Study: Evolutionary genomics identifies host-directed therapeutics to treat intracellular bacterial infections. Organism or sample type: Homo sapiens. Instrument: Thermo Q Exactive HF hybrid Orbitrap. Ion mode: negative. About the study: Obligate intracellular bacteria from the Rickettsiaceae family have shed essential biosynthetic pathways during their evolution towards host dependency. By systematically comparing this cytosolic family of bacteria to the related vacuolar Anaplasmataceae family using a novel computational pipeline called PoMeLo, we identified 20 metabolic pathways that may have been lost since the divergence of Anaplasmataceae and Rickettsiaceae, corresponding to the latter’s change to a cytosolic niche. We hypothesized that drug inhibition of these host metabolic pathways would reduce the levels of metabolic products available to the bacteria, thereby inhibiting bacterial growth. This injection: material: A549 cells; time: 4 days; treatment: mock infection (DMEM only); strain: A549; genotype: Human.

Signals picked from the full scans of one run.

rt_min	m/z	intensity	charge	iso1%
1.19	128.035	1.6e5	-	-
1.19	371.244	1.2e5	-	-
1.19	211.134	1.2e5	-	-
1.19	98.025	1.2e5	-	-
1.20	173.082	4.3e5	-	-
1.20	207.837	3.5e5	-	-
1.20	231.087	2.2e5	-	-
1.20	329.270	1.7e5	-	-
1.20	163.897	1.0e5	-	-
1.20	116.928	5.3e5	-	-
1.20	271.192	4.6e5	1	18
1.20	193.087	2.1e5	-	-
1.20	254.031	2.0e5	-	-
1.20	119.947	1.8e5	-	-
1.20	126.056	1.4e5	-	-
1.20	297.869	1.1e5	-	-
1.20	245.139	1.0e5	-	-
1.20	221.059	1.0e5	-	-
1.21	270.026	7.1e5	1	12
1.21	167.002	4.5e5	-	-
1.21	141.056	2.4e5	-	-
1.21	172.868	1.9e5	-	-
1.21	283.191	1.7e5	-	-
1.21	159.007	1.5e5	-	-
1.21	143.071	1.4e5	-	-
1.21	164.900	1.2e5	-	-
1.21	198.023	9.9e4	-	-
1.22	252.073	1.0e6	1	9
1.22	185.082	8.5e5	1	8
1.22	159.103	7.3e5	-	-
1.22	195.139	6.2e5	-	-
1.22	257.139	3.8e5	-	-
1.22	176.998	3.0e5	-	-
1.22	241.010	2.3e5	-	-
1.22	122.025	1.3e5	-	-
1.22	225.017	1.0e6	1	9
1.22	257.176	6.7e5	1	14
1.22	343.213	3.5e5	-	-
1.22	146.987	2.6e5	-	-
1.22	170.871	2.5e5	-	-
1.22	214.988	2.3e5	-	-
1.22	155.071	2.0e5	-	-
1.22	441.253	1.3e5	-	-
1.22	269.176	1.1e5	-	-
1.22	181.018	1.0e5	-	-
1.23	129.056	4.2e5	-	-
1.23	253.145	2.6e5	-	-
1.24	127.076	6.4e5	-	-
1.24	187.134	5.4e5	1	12
1.24	112.040	1.4e5	-	-
1.24	193.051	1.3e5	-	-
1.24	162.999	1.1e5	-	-
1.24	241.107	1.1e5	-	-
1.24	201.077	1.0e5	-	-
1.25	243.160	1.4e6	1	15
1.25	185.050	6.2e5	-	-
1.25	183.066	3.7e5	-	-
1.25	148.965	2.2e5	-	-
1.25	407.187	1.7e5	1	24
1.25	265.142	1.5e5	-	-
1.25	231.124	1.3e5	-	-
1.25	85.030	1.1e5	-	-
1.25	329.197	1.1e5	-	-
1.25	139.076	1.0e5	-	-
1.25	145.087	1.1e6	-	-
1.25	125.061	3.5e5	-	-
1.25	270.208	1.8e5	-	-
1.25	207.043	1.1e5	-	-
1.26	257.819	1.3e6	-	-
1.26	100.934	6.5e5	-	-
1.26	144.923	5.4e5	-	-
1.26	187.097	4.7e5	1	10
1.26	169.051	4.3e5	-	-
1.26	205.840	3.9e5	-	-
1.26	385.253	3.4e5	1	26
1.26	187.861	3.3e5	-	-
1.26	90.988	2.1e5	-	-
1.26	91.006	1.9e5	-	-
1.26	273.134	1.8e5	-	-
1.26	188.998	1.6e5	-	-
1.26	276.992	1.3e5	-	-
1.26	256.822	1.1e5	-	-
1.26	217.865	1.1e5	-	-
1.26	258.819	1.1e5	-	-
1.26	239.054	1.0e5	-	-
1.26	209.834	1.0e5	-	-
1.26	179.840	1.0e5	-	-
1.26	299.866	1.0e5	-	-
1.27	159.103	1.3e6	1	8
1.27	284.223	1.1e6	1	18
1.27	115.921	8.4e5	-	-
1.27	393.172	4.2e5	1	24
1.27	224.803	3.6e5	-	-
1.27	91.020	2.1e5	-	-
1.27	213.077	2.1e5	-	-
1.27	273.967	2.0e5	-	-
1.27	383.143	1.9e5	-	-
1.27	323.014	1.4e5	-	-
1.27	173.926	1.4e5	-	-
1.27	99.926	1.3e5	-	-
1.27	341.004	1.2e5	-	-
1.27	93.008	1.2e5	-	-
1.27	355.020	1.1e5	-	-
1.27	181.837	1.1e5	-	-
1.27	287.747	1.3e6	-	-
1.27	289.744	1.2e6	-	-
1.27	254.775	1.1e6	-	-
1.27	318.737	7.9e5	-	-
1.27	315.181	5.7e5	1	17
1.27	385.050	5.2e5	-	-
1.27	291.741	4.2e5	-	-
1.27	92.996	3.6e5	-	-
1.27	347.758	3.2e5	-	-
1.27	183.139	3.1e5	-	-
1.27	194.892	2.8e5	-	-
1.27	92.007	2.4e5	-	-
1.27	165.128	2.3e5	-	-
1.27	115.015	1.8e5	-	-
1.27	355.004	1.8e5	-	-
1.27	279.797	1.2e5	-	-
1.27	261.109	1.1e5	-	-
1.28	229.144	7.1e5	1	14
1.28	227.129	5.5e5	1	12
1.28	151.040	2.4e5	-	-
1.28	256.772	2.0e5	-	-
1.28	163.040	1.9e5	-	-
1.28	241.144	1.4e5	-	-
1.28	201.113	1.2e5	-	-
1.28	217.108	1.1e5	-	-
1.29	379.156	5.4e5	-	-
1.29	417.211	2.8e5	-	-
1.29	183.012	1.8e5	-	-
1.29	75.009	1.8e5	-	-
1.29	269.139	1.6e5	-	-
1.29	77.793	1.2e5	-	-
1.29	353.233	2.2e5	-	-
1.29	301.166	1.6e5	-	-
1.29	77.794	9.9e4	-	-
1.30	273.827	9.5e5	-	-
1.30	238.858	8.4e5	-	-
1.30	275.824	8.4e5	-	-
1.30	115.040	5.3e5	-	-
1.31	145.087	1.1e6	-	-
1.31	351.843	6.7e5	-	-
1.31	316.874	1.3e6	-	-
1.31	158.991	1.3e6	-	-
1.31	264.934	1.3e6	-	-
1.31	215.129	1.1e6	-	-
1.31	520.910	7.6e5	-	-
1.31	62.241	7.6e5	-	-
1.31	212.911	7.4e5	-	-
1.31	367.906	6.9e5	-	-
1.31	433.128	6.6e5	-	-
1.31	248.040	3.6e5	-	-
1.32	447.143	1.1e6	-	-
1.32	309.901	1.1e6	-	-
1.32	112.648	6.3e5	-	-
1.32	258.916	6.1e5	-	-
1.32	62.241	6.1e5	-	-
1.32	201.802	5.9e5	-	-
1.32	318.871	4.2e5	-	-
1.32	315.175	4.1e5	-	-
1.32	452.850	3.6e5	-	-
1.33	240.855	5.9e5	-	-
1.33	204.970	2.6e5	-	-
1.33	293.143	8.1e5	-	-
1.33	228.070	3.0e5	-	-
1.34	301.159	7.5e5	-	-
1.34	170.944	3.6e5	-	-
1.35	102.957	4.7e5	-	-
1.35	193.087	3.5e5	-	-
1.36	143.035	1.4e6	-	-
1.36	227.092	2.2e5	-	-
1.36	228.160	9.3e5	-	-
1.36	152.986	8.5e5	-	-
1.36	99.045	2.6e5	-	-
1.36	193.815	2.2e5	-	-
1.36	185.118	1.8e5	-	-
1.36	295.137	1.6e5	-	-
1.36	175.061	1.5e5	-	-
1.36	142.051	1.1e5	-	-
1.36	415.264	1.1e5	-	-
1.37	196.011	9.8e5	-	-
1.37	215.093	9.2e5	-	-
1.37	465.211	5.8e5	-	-
1.37	199.098	5.1e5	-	-
1.37	243.124	4.9e5	-	-
1.37	125.024	4.0e5	-	-
1.37	257.140	3.8e5	-	-
1.37	229.108	3.4e5	-	-
1.37	387.194	3.2e5	-	-
1.37	273.135	2.8e5	-	-
1.37	231.160	2.6e5	-	-
1.37	179.035	2.5e5	-	-
1.37	125.097	2.5e5	-	-
1.37	241.108	2.2e5	-	-
1.37	191.014	2.0e5	-	-
1.37	259.112	1.9e5	-	-
1.37	259.119	1.9e5	-	-
1.37	255.124	1.7e5	-	-
